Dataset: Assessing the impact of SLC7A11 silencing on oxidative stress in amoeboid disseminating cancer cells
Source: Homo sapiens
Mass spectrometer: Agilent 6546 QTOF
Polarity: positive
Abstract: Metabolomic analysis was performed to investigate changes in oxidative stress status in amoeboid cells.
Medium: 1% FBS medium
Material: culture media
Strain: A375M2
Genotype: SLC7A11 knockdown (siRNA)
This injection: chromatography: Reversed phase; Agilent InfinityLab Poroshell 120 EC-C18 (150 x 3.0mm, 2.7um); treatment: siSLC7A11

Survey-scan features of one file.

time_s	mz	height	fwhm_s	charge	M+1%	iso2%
641	202.051	2.0e4	10	-	-	-
641	586.028	1.9e4	11	-	-	-
641	197.988	1.7e4	12	-	-	-
641	295.111	1.2e4	10	-	-	-
641	293.144	1.2e4	5	-	-	-
641	608.008	1.1e4	11	-	-	-
641	417.085	1.1e4	11	-	-	-
641	250.112	9.4e3	7	-	-	-
641	213.085	8.9e3	10	-	-	-
641	761.990	6.6e3	10	-	-	-
641	623.974	6.5e3	10	-	-	-
641	353.154	6.4e3	9	-	-	-
641	299.067	6.0e3	9	-	-	-
642	158.025	2.5e4	13	-	-	-
642	366.076	1.6e4	11	-	-	-
642	841.038	1.6e4	6	1	76	60
642	386.135	1.6e4	6	-	-	-
642	201.067	1.4e4	13	-	-	-
642	336.150	1.3e4	8	-	-	-
642	1056.790	1.2e4	6	2	68	-
642	408.116	1.1e4	4	-	-	-
642	314.168	1.1e4	9	1	31	-
642	840.835	7.5e3	5	1	74	-
642	181.095	6.9e3	6	-	-	-
642	845.835	6.8e3	6	1	81	-
642	232.042	6.5e3	10	-	-	-
642	845.436	6.1e3	4	-	-	-
642	1062.029	6.0e3	8	2	131	-
642	370.096	6.0e3	4	-	-	-
643	155.088	3.5e4	8	1	16	-
643	1051.295	2.1e4	7	1	61	81
643	1051.046	1.9e4	7	2	104	-
643	841.438	1.7e4	6	-	-	-
643	841.238	1.7e4	6	-	-	-
643	481.171	1.5e4	6	-	-	-
643	841.640	1.3e4	5	-	-	-
643	1051.799	1.1e4	7	2	120	-
643	1050.794	9.4e3	5	-	-	-
643	1062.281	7.8e3	8	2	69	-
643	1056.540	7.7e3	10	2	158	-
643	645.187	7.4e3	4	-	-	-
643	823.826	7.1e3	7	-	-	-
643	824.033	6.9e3	9	-	-	-
643	850.024	6.7e3	7	-	-	-
643	824.231	6.3e3	7	-	-	-
643	848.827	5.9e3	4	1	78	-
643	1057.782	5.6e3	8	2	198	-
644	857.355	3.7e4	4	1	44	-
644	842.436	2.7e4	7	-	-	-
644	141.101	2.6e4	6	-	-	-
644	842.237	2.3e4	8	1	35	-
644	1052.543	2.3e4	7	2	112	-
644	573.215	2.2e4	5	1	30	-
644	1129.459	1.9e4	5	-	-	-
644	842.838	1.6e4	6	-	-	-
644	110.974	1.5e4	8	-	-	-
644	1113.482	1.5e4	5	1	60	-
644	317.085	1.3e4	5	-	-	-
644	972.324	1.2e4	4	-	-	-
644	341.099	1.2e4	6	-	-	-
644	727.196	1.1e4	4	-	-	-
644	447.138	1.1e4	7	-	-	-
644	325.121	1.1e4	7	-	-	-
644	688.186	7.4e3	5	-	-	-
644	165.062	6.7e3	6	-	-	-
644	503.152	6.5e3	5	-	-	-
644	1063.534	6.3e3	6	2	94	-
644	1057.056	6.2e3	8	-	-	-
644	101.070	6.0e3	4	-	-	-
645	551.234	4.2e4	5	1	29	-
645	341.117	4.0e4	11	-	-	-
645	229.152	3.7e4	6	1	16	-
645	557.250	3.7e4	5	1	26	-
645	112.111	3.3e4	6	-	-	-
645	143.080	2.7e4	6	-	-	-
645	183.148	2.6e4	6	-	-	-
645	363.099	2.5e4	11	1	19	-
645	410.067	2.2e4	13	1	23	-
645	851.338	2.2e4	4	1	46	-
645	842.638	2.0e4	7	-	-	-
645	493.037	1.7e4	6	-	-	-
645	666.205	1.6e4	6	1	31	-
645	158.116	1.6e4	6	-	-	-
645	694.205	1.5e4	5	1	32	-
645	829.355	1.4e4	4	-	-	-
645	114.054	1.1e4	6	-	-	-
645	425.155	1.1e4	6	-	-	-
645	535.258	1.0e4	4	-	-	-
645	141.065	1.0e4	6	-	-	-
645	170.108	9.9e3	6	-	-	-
645	509.003	9.3e3	6	-	-	-
645	672.220	9.3e3	6	-	-	-
645	950.341	9.2e3	7	-	-	-
645	966.308	9.0e3	4	-	-	-
645	647.018	8.2e3	6	-	-	-
645	138.090	7.7e3	5	-	-	-
645	455.079	7.0e3	6	-	-	-
645	211.386	6.8e3	4	-	-	-
645	247.072	6.6e3	10	-	-	-
645	100.038	6.5e3	5	-	-	-
